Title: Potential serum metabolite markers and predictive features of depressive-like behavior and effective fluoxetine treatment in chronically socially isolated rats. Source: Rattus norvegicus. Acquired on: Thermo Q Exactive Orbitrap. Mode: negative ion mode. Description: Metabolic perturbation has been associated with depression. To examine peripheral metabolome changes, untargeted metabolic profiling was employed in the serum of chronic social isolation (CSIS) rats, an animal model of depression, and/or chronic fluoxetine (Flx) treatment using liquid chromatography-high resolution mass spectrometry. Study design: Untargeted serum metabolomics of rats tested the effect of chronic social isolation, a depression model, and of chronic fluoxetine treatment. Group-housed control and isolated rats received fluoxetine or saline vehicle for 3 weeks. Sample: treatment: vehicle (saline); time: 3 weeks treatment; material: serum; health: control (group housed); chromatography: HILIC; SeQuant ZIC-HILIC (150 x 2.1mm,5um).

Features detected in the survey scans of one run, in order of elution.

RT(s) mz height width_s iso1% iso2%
1062 129.0207 2.9e4 53 - -
1066 205.0360 1.2e4 79 - -
1066 98.9567 9.0e3 47 - -
1066 94.9816 8.9e3 43 - -
1072 61.9883 5.3e5 63 - -
1072 86.0002 1.5e5 30 - -
1072 66.0097 4.9e4 394 - -
1072 242.0521 2.9e4 53 - -
1072 115.0221 1.7e4 83 - -
1072 90.0267 1.7e4 40 - -
1072 217.0303 1.3e4 43 - -
1075 89.0485 4.4e4 10 - -
1075 89.0342 3.8e4 13 - -
1075 215.0334 3.7e4 53 - -
1079 118.9054 2.2e5 70 - -
1079 71.0139 1.0e5 27 - -
1079 293.1353 4.5e4 17 - -
1079 164.8919 1.3e4 139 - -
1082 89.0475 6.5e4 57 - -
1082 129.0206 2.9e4 17 - -
1082 293.0489 1.2e4 70 - -
1082 101.9820 1.2e4 172 - -
1085 230.9971 1.7e4 70 - -
1085 365.1095 1.6e4 23 - -
1085 175.0062 1.3e4 126 - -
1085 306.9992 1.1e4 66 - -
1085 129.0400 9.1e3 149 - -
1089 187.1095 9.7e4 13 - -
1089 375.1385 8.4e4 13 - -
1089 89.0036 5.4e4 27 - -
1089 230.1261 3.7e4 13 - -
1089 315.1653 2.6e4 13 - -
1089 443.1262 1.8e4 13 - -
1089 407.0756 1.4e4 13 - -
1089 419.1646 1.4e4 20 - -
1092 126.9372 5.1e5 30 - -
1092 75.0090 4.1e5 40 - -
1092 116.9085 2.4e5 80 - -
1092 73.9707 9.6e4 152 - -
1095 132.8691 5.2e5 165 - -
1095 61.9882 5.0e5 30 - -
1095 91.0292 2.1e5 17 - -
1095 384.9352 1.5e4 47 - -
1095 165.9070 8.7e3 73 - -
1095 176.8441 8.6e3 33 - -
1099 238.9320 1.2e4 156 - -
1102 89.0494 1.7e4 40 - -
1102 148.9811 1.7e4 185 - -
1102 323.1457 1.3e4 13 - -
1105 71.0139 9.4e4 23 - -
1105 89.0025 6.3e4 92 - -
1105 360.9738 1.1e4 36 - -
1109 112.9911 1.9e4 23 - -
1109 246.1459 1.5e4 17 - -
1112 77.0157 1.4e4 60 - -
1115 91.0293 2.3e5 195 - -
1115 89.0160 5.2e4 40 - -
1115 197.9638 3.8e4 515 - -
1115 300.9627 1.3e4 79 - -
1115 114.9354 9.8e3 344 - -
1119 101.0254 3.1e5 27 - -
1119 89.0339 4.6e4 33 - -
1119 89.0148 4.0e4 13 - -
1119 129.9375 1.3e4 162 - -
1119 452.9227 9.2e3 139 - -
1122 118.9054 2.3e5 56 - -
1122 129.0206 3.4e4 36 - -
1125 160.8430 2.8e5 50 - -
1125 292.9866 1.8e4 96 - -
1125 89.0424 1.1e4 46 - -
1125 94.0054 8.5e3 63 - -
1129 86.0002 1.3e5 26 - -
1132 61.9883 4.9e5 17 - -
1132 129.0206 2.9e4 13 - -
1132 197.0229 1.2e4 239 - -
1132 233.1549 1.0e4 249 - -
1135 129.0570 2.9e5 13 - -
1135 89.0222 2.6e5 40 - -
1138 256.9368 1.4e4 109 - -
1138 269.0254 1.1e4 172 - -
1138 103.9213 8.7e3 17 - -
1142 61.9882 4.5e5 23 - -
1142 86.0002 1.2e5 13 - -
1142 121.0308 1.1e5 832 - -
1142 128.0462 3.0e4 202 - -
1142 324.9239 1.7e4 129 - -
1142 77.0156 1.4e4 23 - -
1142 159.0310 1.2e4 26 - -
1142 157.0879 1.2e4 195 - -
1142 127.0044 9.7e3 102 - -
1145 101.0255 2.7e5 33 - -
1145 145.0518 4.8e4 20 - -
1145 316.9477 2.4e4 179 - -
1145 221.0307 8.5e3 73 - -
1148 129.0571 3.3e5 66 - -
1148 71.0139 9.7e4 40 - -
1148 198.0237 6.3e4 753 11 -
1148 89.0341 4.3e4 69 - -
1148 315.2038 9.8e3 13 - -
1148 240.9469 9.7e3 109 - -
1152 232.9756 1.8e4 136 - -
1158 89.0467 3.9e4 33 - -
1158 129.0207 2.8e4 39 - -
1158 334.8797 1.4e4 119 - -
1158 128.0543 9.2e3 169 - -
1162 89.0348 4.7e4 23 - -
1162 82.9464 2.5e4 517 - -
1162 103.9531 1.1e4 129 - -
1162 172.0989 9.4e3 73 - -
1165 146.9398 3.4e5 443 - -
1165 86.0002 1.3e5 33 - -
1165 89.0475 6.4e4 63 - -
1165 130.9312 6.0e4 722 - -
1165 68.9957 2.0e4 175 - -
1165 136.0415 1.5e4 372 - -
1165 89.0426 1.5e4 33 - -
1165 170.9452 1.2e4 86 - -
1165 74.0249 1.0e4 99 - -
1165 160.0229 9.6e3 146 - -
1168 126.9372 5.5e5 59 3 65
1168 118.9054 2.6e5 53 - -
1168 116.9085 2.5e5 43 - -
1168 122.0261 1.2e5 132 - -
1168 145.0518 4.6e4 146 - -
1168 89.0160 3.4e4 63 - -
1168 89.0073 1.1e4 33 - -
1171 112.9910 1.5e4 33 - -
1171 171.1036 1.4e4 395 - -
1171 207.9317 9.0e3 63 - -
1175 61.9883 4.4e5 39 - -
1175 75.0090 4.2e5 49 - -
1175 71.0139 9.1e4 73 - -
1178 89.0479 5.3e4 30 - -
1178 368.9500 8.5e3 145 - -
1188 89.0344 3.9e4 30 - -
1188 112.9910 1.6e4 73 - -
1188 144.9929 8.7e3 96 - -
1191 120.9025 8.1e4 182 - -
1191 89.0482 4.3e4 23 - -
1194 75.0090 4.3e5 33 - -
1194 160.8430 3.3e5 53 - -
1194 121.0723 1.2e4 136 - -
1198 129.0207 2.6e4 226 - -
1198 174.9473 1.6e4 33 - -
1198 124.8869 9.2e3 60 - -
1204 89.0476 5.5e4 23 - -
1204 89.0019 4.6e4 23 - -
1204 191.9471 2.5e4 40 - -
1204 130.0602 2.5e4 736 - -
1204 372.9014 2.2e4 33 - -
1204 318.9070 1.8e4 40 - -
1204 310.9309 1.7e4 60 - -
1204 484.9148 1.3e4 33 - -
1204 174.9671 1.1e4 43 - -
1204 454.8813 8.3e3 30 - -
1208 118.9054 2.4e5 30 - -
1208 218.9827 2.4e5 43 7 -
1208 122.0261 1.2e5 170 - -
1208 304.9140 1.0e5 30 - -
1208 242.9436 7.8e4 40 - -
1208 164.9282 5.0e4 46 - -
1208 286.9696 4.4e4 70 - -
1208 348.9402 3.7e4 33 - -
1208 263.0085 3.5e4 56 - -
1208 416.9278 2.2e4 26 - -
1208 166.9253 1.8e4 43 - -
1208 392.9667 1.7e4 23 - -
1208 318.9294 1.3e4 20 - -
1208 460.9539 1.1e4 46 - -
1208 221.9928 1.1e4 53 - -
1208 182.9467 1.0e4 40 - -
1208 232.9983 9.0e3 36 - -
1211 146.9624 4.5e5 36 - -
1211 178.9499 9.1e4 36 - -
1211 188.9726 7.7e4 40 - -
1211 174.9504 2.6e4 13 - -
1211 87.0076 2.0e4 26 - -
1211 235.9727 1.2e4 60 - -
1211 193.8778 1.1e4 53 - -
1214 89.0223 2.8e5 56 6 -
1214 118.9676 1.0e5 40 - -
1214 320.8863 5.4e4 40 - -
1214 130.9668 1.9e4 33 - -
1214 150.9552 8.7e3 40 - -
1214 388.8739 8.4e3 53 - -
1218 75.0090 3.8e5 10 - -
1218 86.0002 1.3e5 43 - -
1218 174.9635 2.0e4 36 - -
1221 135.0311 3.2e4 170 - -
1221 80.9172 1.1e4 298 - -
1228 208.9540 1.5e4 80 - -
1228 77.0157 1.3e4 60 - -
1228 398.9833 1.2e4 70 - -
1228 94.0054 1.0e4 56 - -
1228 108.0468 9.1e3 209 - -
1231 89.0030 6.2e4 46 - -
1231 330.9960 1.9e4 80 - -
1231 354.9573 1.7e4 86 - -
1231 123.0294 1.1e4 156 - -
1231 88.9888 9.5e3 235 - -
